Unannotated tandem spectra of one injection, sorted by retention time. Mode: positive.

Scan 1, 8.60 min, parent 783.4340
strong (>30%): 122.0650 555.2187 783.4334
medium (5-30%): 118.0919 123.0686 124.0556 184.0496 495.2621 551.3268 552.3321 556.2255 561.4453 607.3940 663.4518
weak (<5%): 186.0491 270.9717 313.2581 329.0161 439.1972 496.2655 499.1909 557.2255 557.4073 559.4353 562.4493 608.3935 664.4662 781.4298

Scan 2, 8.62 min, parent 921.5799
strong (>30%): 582.2472 583.2530 584.2548 598.2756 599.2836 600.2843 610.2429 611.2499 877.5891 921.5781
medium (5-30%): 479.2465 511.2643 523.2383 539.2685 555.2633 567.2609 568.2692 585.2621 601.2991 612.2502 642.2691 643.2698 644.2808 861.5595 862.5625 878.5898 889.5545 890.5487

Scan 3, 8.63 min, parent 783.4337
strong (>30%): 783.4346
medium (5-30%): 122.0652 124.0565 184.0497 495.2597 551.3240 555.2202 556.2163 561.4451 607.3903 608.3946 663.4515 664.4597
weak (<5%): 108.0481 118.0902 123.0492 123.0667 194.9805 270.9692 273.1645 325.2175 351.2340 439.1804 496.2671 497.2570 552.3301 557.2269 780.5662

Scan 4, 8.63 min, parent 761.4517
strong (>30%): 535.4302 536.4354
medium (5-30%): 184.0499 248.9876 285.2270 325.2225 537.4341 551.2480 761.4473
weak (<5%): 102.0926 230.9721 286.2299 307.2180 326.2247 453.2828 551.3255 552.2477 577.4386 607.3873 608.3807 663.4637

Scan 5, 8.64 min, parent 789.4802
strong (>30%): 124.0558 551.3272 561.4453 562.4548 563.4637 564.4664 607.3893
medium (5-30%): 122.0664 184.0485 194.9809 230.9722 248.9877 311.2527 325.2217 353.2562 495.2614 496.2662 551.2455 552.3330 565.4756 608.3954 609.4012 617.4518 663.4522 664.4601 786.4338 787.4754 789.4876

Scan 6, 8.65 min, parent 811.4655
strong (>30%): 589.4835 809.4485 811.4636
medium (5-30%): 285.2289 351.2341 353.2548 555.2202 583.2575 583.4299 585.4466 587.4649 590.4850
weak (<5%): 184.0508 230.9782 270.9638 273.1670 299.2442 311.2449 313.2614 329.0109 439.1918 556.2290 579.2783 582.2444 584.2478 586.4508 808.4260

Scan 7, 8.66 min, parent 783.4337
strong (>30%): 184.0486 555.2186 783.4335
medium (5-30%): 118.0897 122.0646 124.0549 185.0555 495.2667 551.3242 556.2263 561.4474 607.3926 663.4534
weak (<5%): 86.0598 123.0670 273.1667 288.9834 325.2198 329.0149 351.2408 496.2655 552.3366 557.2117 562.4515 608.3998 664.4611 780.5650 781.4189

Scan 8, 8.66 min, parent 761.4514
strong (>30%): 535.4294 536.4348
medium (5-30%): 102.0923 184.0498 325.2228 537.4395 551.2457 552.2477 761.4517
weak (<5%): 187.0619 248.9846 285.2252 311.2449 326.2288 341.0432 495.2636 551.3283

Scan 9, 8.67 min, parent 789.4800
strong (>30%): 124.0558 194.9799 551.3271 561.4459 563.4612 564.4650
medium (5-30%): 122.0648 125.0606 127.0936 130.1279 184.0484 325.2191 351.2377 353.2579 495.2600 551.2538 552.3232 562.4504 565.4694 579.2926 607.3875 608.3950 617.4506 663.4503 664.4607 786.4405 787.4718 789.4740

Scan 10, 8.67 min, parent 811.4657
strong (>30%): 555.2195 589.4782 809.4515 811.4692
medium (5-30%): 556.2264 581.2332 583.2502 584.2578 585.4493 587.4594
weak (<5%): 81.0333 141.0612 184.0494 205.1044 270.9681 313.2604 329.0134 351.2382 353.2605 577.2576 582.2228 583.4328 586.4481 588.4622 589.4010 590.5079 627.4513 631.4946

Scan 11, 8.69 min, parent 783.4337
strong (>30%): 184.0495 555.2190 783.4332
medium (5-30%): 122.0649 556.2198
weak (<5%): 118.0903 124.0546 124.9703 185.0530 186.0535 194.9775 230.9743 270.9692 273.1660 311.2423 325.2250 329.0180 393.2528 481.2362 495.2568 551.3257 557.2197 561.4457 607.3939 663.4449 780.5597 781.4168 781.5548

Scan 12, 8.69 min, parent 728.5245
strong (>30%): 184.0486 685.4349
medium (5-30%): 185.0529 194.9802 686.4398 728.5296
weak (<5%): 687.4539 688.4531

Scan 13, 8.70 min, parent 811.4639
strong (>30%): 809.4484 811.4627
medium (5-30%): 198.9500 555.2200 556.2231 581.2336 583.2494 589.4799
weak (<5%): 184.0459 212.9614 270.9695 273.1593 329.0180 557.2183 582.2393 584.2595 585.2620 587.4658 588.4714 751.4519 808.4439 808.6808

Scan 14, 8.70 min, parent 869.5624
strong (>30%): 533.2471 592.2658 593.2724 594.2804 869.5599
medium (5-30%): 198.9522 534.2567 595.2846 783.4324 784.4341 785.4312 809.4458 811.4607 812.4615 813.4772
weak (<5%): 555.2189 565.2886 583.2366 810.4556

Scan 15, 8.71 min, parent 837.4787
strong (>30%): 837.4775
medium (5-30%): 270.9701 581.2355 583.2488 783.4262 784.4316 834.4438 835.4720
weak (<5%): 88.0738 173.0535 194.9769 379.1652 443.2174 554.2825 555.2148 579.2128 717.4652 776.5291 785.4309 833.5939

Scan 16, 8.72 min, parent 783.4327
strong (>30%): 555.2175 783.4326
medium (5-30%): 118.0892 122.0664 556.2235
weak (<5%): 112.0577 123.0692 124.0560 146.9517 184.0478 198.9521 270.9715 273.1649 274.1704 290.9807 329.0142 369.1842 452.1719 465.2337 557.2146 561.4446 565.1175 575.4992 597.4842 721.4717 780.5630 781.4173 781.5523

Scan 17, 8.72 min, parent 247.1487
strong (>30%): 124.0553
medium (5-30%): 148.0583 164.8955 165.0896
weak (<5%): 107.0281 125.0563 189.0943

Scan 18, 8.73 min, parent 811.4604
strong (>30%): 198.9517 809.4504 811.4581
medium (5-30%): 216.9657 555.2139 556.2267 581.2304 583.2466 733.3188
weak (<5%): 146.9539 267.1118 270.9714 347.1818 397.1744 487.2416 557.2157 557.2883 565.1299 582.2383 603.5439 625.5165 731.3874 733.4720 734.3163 750.5029 753.4509 808.4164 808.6197

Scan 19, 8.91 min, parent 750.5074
strong (>30%): 184.0501 567.4340
medium (5-30%): 146.9546 185.0529 198.9551 545.4570 568.4390 691.4322 692.4374 733.4368 750.5063
weak (<5%): 124.9699 226.9303 254.9623 437.2090 569.4490 693.4505

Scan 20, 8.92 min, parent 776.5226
strong (>30%): 184.0491 593.4504
medium (5-30%): 146.9529 268.9749 476.3251 571.4625 572.4727 594.4588 595.4564 717.4398 718.4520 776.5278
weak (<5%): 185.0569

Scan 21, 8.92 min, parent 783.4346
strong (>30%): 184.0494 783.4349
medium (5-30%): 185.0531 555.2148 595.4747
weak (<5%): 146.9545 194.9807 230.9140 311.2440 313.2639 780.5500

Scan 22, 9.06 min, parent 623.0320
strong (>30%): 477.9849 540.0036 558.0137 623.0320
medium (5-30%): 125.9616 287.9326 289.9283 331.9435 351.9500 393.9612 395.9579 413.9678 415.9654 416.9472 455.9820 457.9773 475.9909 541.0056
weak (<5%): 290.9136 333.9338 353.9445 373.9566 414.9683 493.9951

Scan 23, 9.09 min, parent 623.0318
strong (>30%): 477.9819 540.0034 623.0314
medium (5-30%): 289.9274 331.9424 333.9367 351.9497 393.9610 395.9606 413.9675 415.9627 455.9795 457.9755 475.9885 478.9901 541.0055 558.0162
weak (<5%): 204.9531 291.9255 373.9566 411.9711 559.0186

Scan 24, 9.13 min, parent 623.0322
strong (>30%): 477.9855 540.0026 623.0317
medium (5-30%): 269.9195 289.9304 331.9421 351.9502 393.9623 413.9681 415.9633 455.9814 475.9891 541.0079 558.0147
weak (<5%): 290.9136 291.9236 311.9346 329.9457 333.9341 352.9322 354.9299 395.9633 411.9771 457.9784 476.9872 478.9787 559.0140 602.0208

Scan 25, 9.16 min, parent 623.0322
strong (>30%): 477.9847 540.0030 558.0163 623.0327
medium (5-30%): 331.9409 351.9492 393.9622 413.9682 415.9644 455.9792 457.9765 475.9878 478.9846 541.0060
weak (<5%): 245.9182 269.9215 289.9308 290.9129 291.9245 311.9349 329.9498 333.9377 352.9333 353.9437 373.9554 395.9595 559.0209

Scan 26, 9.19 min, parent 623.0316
strong (>30%): 477.9833 540.0029 558.0151 623.0318
medium (5-30%): 290.9137 331.9430 333.9357 351.9500 353.9427 393.9619 413.9692 415.9639 455.9820 475.9890 541.0059
weak (<5%): 247.9122 267.9266 287.9348 289.9269 291.9249 311.9330 329.9438 373.9537 391.9651 395.9609 457.9775 478.9846 559.0196

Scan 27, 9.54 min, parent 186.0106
strong (>30%): 138.9889 140.9849
medium (5-30%): 78.9581 96.9713 102.9630 116.9397 118.9955 120.9757 122.9694 132.9672 137.0070 139.9936 144.9794 148.9572 158.9977 162.9916 181.0067

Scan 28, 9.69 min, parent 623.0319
strong (>30%): 477.9848 540.0038 558.0148 623.0322
medium (5-30%): 289.9292 331.9428 351.9477 393.9625 413.9680 415.9649 455.9810 457.9742 475.9881 541.0059
weak (<5%): 125.9598 269.9213 287.9337 290.9123 291.9283 329.9457 333.9379 373.9553 395.9554 411.9712 478.9864 559.0174

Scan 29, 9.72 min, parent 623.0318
strong (>30%): 477.9833 540.0029 558.0146 623.0320
medium (5-30%): 289.9281 290.9137 331.9427 351.9492 393.9627 395.9586 413.9702 415.9653 455.9818 457.9767 475.9883 541.0054
weak (<5%): 125.9601 269.9204 287.9341 291.9266 309.9372 329.9466 333.9380 353.9445 371.9599 478.9854 559.0181

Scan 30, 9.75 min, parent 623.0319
strong (>30%): 477.9850 540.0033 558.0157 623.0317
medium (5-30%): 269.9204 287.9334 289.9273 290.9122 331.9409 351.9487 393.9616 413.9702 415.9656 455.9828 457.9776 475.9894 541.0061
weak (<5%): 329.9452 333.9380 353.9425 373.9548 395.9579 411.9737 478.9799 559.0187

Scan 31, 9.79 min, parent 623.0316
strong (>30%): 477.9844 540.0032 623.0314
medium (5-30%): 289.9281 329.9456 331.9424 351.9503 393.9633 413.9686 415.9669 455.9811 457.9796 475.9886 541.0054 558.0156
weak (<5%): 245.9186 274.9171 287.9329 291.9247 311.9355 333.9375 353.9441 373.9548 478.9810

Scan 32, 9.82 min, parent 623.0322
strong (>30%): 477.9844 540.0023 558.0153 623.0316
medium (5-30%): 289.9294 331.9409 351.9500 393.9619 413.9690 415.9653 455.9828 475.9882 541.0065
weak (<5%): 269.9209 287.9311 290.9136 291.9223 329.9457 333.9358 349.9505 352.9346 353.9460 373.9541 395.9598 411.9728 457.9763 478.9813 559.0168

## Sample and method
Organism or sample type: Pseudo-nitzschia multistriata
Instrument: impact HD
Study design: and exo-metabolomes of different Pseudo-nitzschia multistriata diatom strains were profiled by LC-MS/MS. Cell pellets (endometabolome) and culture medium extracts (exometabolome) from many strains were analysed, together with medium blanks and QC runs.
Material: cells (endometabolome)
Study: Pseudo-nitzschia multistriata
Accession: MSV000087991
